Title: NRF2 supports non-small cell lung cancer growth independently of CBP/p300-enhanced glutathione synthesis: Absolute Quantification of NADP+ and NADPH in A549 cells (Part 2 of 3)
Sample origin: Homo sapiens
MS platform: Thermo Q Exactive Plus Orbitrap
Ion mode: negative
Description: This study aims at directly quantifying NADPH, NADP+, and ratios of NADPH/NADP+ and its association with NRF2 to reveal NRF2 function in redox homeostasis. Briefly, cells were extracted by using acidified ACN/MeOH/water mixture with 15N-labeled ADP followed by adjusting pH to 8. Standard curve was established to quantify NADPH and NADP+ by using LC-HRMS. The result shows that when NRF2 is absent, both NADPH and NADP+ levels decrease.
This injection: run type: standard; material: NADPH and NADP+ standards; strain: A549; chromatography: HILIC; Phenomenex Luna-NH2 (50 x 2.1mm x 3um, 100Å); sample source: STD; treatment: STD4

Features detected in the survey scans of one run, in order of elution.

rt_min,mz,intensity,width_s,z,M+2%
3.47,94.981,1.1e6,8,-,-
3.47,175.043,9.9e5,2,-,-
3.47,238.870,1.0e5,8,-,-
3.47,236.870,6.2e4,8,-,-
3.47,242.873,5.5e4,8,-,-
3.47,141.028,4.5e4,16,-,-
3.47,162.894,4.4e4,6,-,-
3.47,217.023,3.9e4,21,-,-
3.47,220.960,3.6e4,4,-,-
3.47,216.979,2.8e4,5,-,-
3.47,173.963,2.7e4,2,-,-
3.48,121.030,5.6e5,14,1,-
3.48,135.046,7.2e4,28,-,-
3.48,156.895,2.7e4,8,-,-
3.48,78.959,3.6e5,2,-,-
3.48,172.081,4.2e4,6,-,-
3.49,141.012,3.0e5,7,-,-
3.50,78.959,5.3e5,2,-,-
3.51,96.970,5.7e5,3,-,-
3.51,76.970,3.1e5,2,-,-
3.51,178.973,1.0e5,8,-,-
3.52,96.970,6.3e5,4,-,-
3.52,179.035,2.6e5,16,-,-
3.53,175.043,9.7e5,5,-,-
3.53,78.959,6.6e5,5,-,-
3.53,276.941,4.8e4,10,-,-
3.53,336.963,3.4e4,7,-,-
3.53,358.945,2.9e4,5,-,-
3.53,73.030,4.6e5,4,-,-
3.53,61.021,6.9e4,4,-,-
3.54,68.996,1.4e5,15,-,-
3.54,216.989,1.1e5,24,-,-
3.54,172.966,8.0e4,5,-,-
3.54,209.046,4.7e4,24,-,-
3.54,216.983,3.6e4,9,-,-
3.54,237.004,2.7e4,22,-,-
3.55,60.020,4.2e4,3,-,-
3.56,116.929,1.2e6,3,-,-
3.57,99.926,5.2e5,3,-,-
3.58,156.944,1.3e6,11,-,-
3.58,154.941,1.4e5,10,-,-
3.58,154.942,1.1e5,7,-,-
3.58,172.952,8.5e4,7,-,-
3.58,216.986,4.8e4,5,-,-
3.58,211.025,3.1e4,18,-,-
3.58,94.981,1.1e6,3,-,-
3.58,173.962,3.7e4,6,-,-
3.59,76.970,3.3e5,3,-,-
3.59,99.926,1.1e6,2,-,-
3.59,176.895,7.6e5,2,-,-
3.59,61.021,6.8e4,2,-,-
3.60,114.934,2.4e5,2,-,-
3.60,60.020,3.9e4,3,-,-
3.61,100.926,1.7e5,3,-,-
3.61,61.021,6.3e4,2,-,-
3.61,193.050,4.3e4,4,-,-
3.61,327.062,3.6e4,5,-,-
3.62,73.030,4.3e5,5,-,-
3.62,172.081,3.5e4,6,-,-
3.62,96.978,3.4e4,8,-,-
3.62,118.927,2.1e5,2,-,-
3.62,352.857,1.1e5,8,-,-
3.62,182.018,4.5e4,14,-,-
3.62,562.960,3.4e4,10,-,-
3.62,172.969,2.8e4,2,-,-
3.63,410.828,2.7e4,7,-,-
3.63,158.939,2.1e5,8,-,-
3.63,172.965,7.9e4,3,-,-
3.63,197.903,7.4e4,8,-,-
3.64,273.883,8.4e5,8,1,7
3.64,192.911,7.9e5,8,-,-
3.64,114.934,4.4e5,7,-,-
3.64,351.860,1.4e5,8,-,-
3.64,160.893,4.1e4,6,-,-
3.64,141.031,2.9e4,15,-,-
3.64,159.893,2.1e5,7,-,-
3.64,134.895,7.6e4,7,-,-
3.65,76.970,3.5e5,3,-,-
3.65,177.895,2.7e5,8,-,-
3.65,428.838,8.4e4,8,-,-
3.65,101.924,8.2e4,7,-,-
3.65,310.990,4.2e4,7,-,-
3.65,177.903,5.3e5,8,-,-
3.65,274.881,3.6e5,8,-,-
3.65,178.903,8.1e4,7,-,-
3.65,193.911,4.9e4,8,-,-
3.65,217.027,3.2e4,15,-,-
3.65,159.939,3.0e4,7,-,-
3.65,179.900,2.6e4,7,-,-
3.66,117.929,1.0e6,4,-,-
3.66,172.966,7.3e4,1,-,-
3.67,100.926,3.3e5,7,-,-
3.67,348.866,3.4e4,6,-,-
3.67,94.981,1.2e6,8,-,-
3.67,196.903,6.8e5,8,-,-
3.67,350.861,5.3e5,8,-,-
3.67,97.932,1.4e5,9,-,-
3.67,174.901,9.3e4,7,-,-
3.67,332.850,4.8e4,8,-,-
3.67,60.020,4.7e4,2,-,-
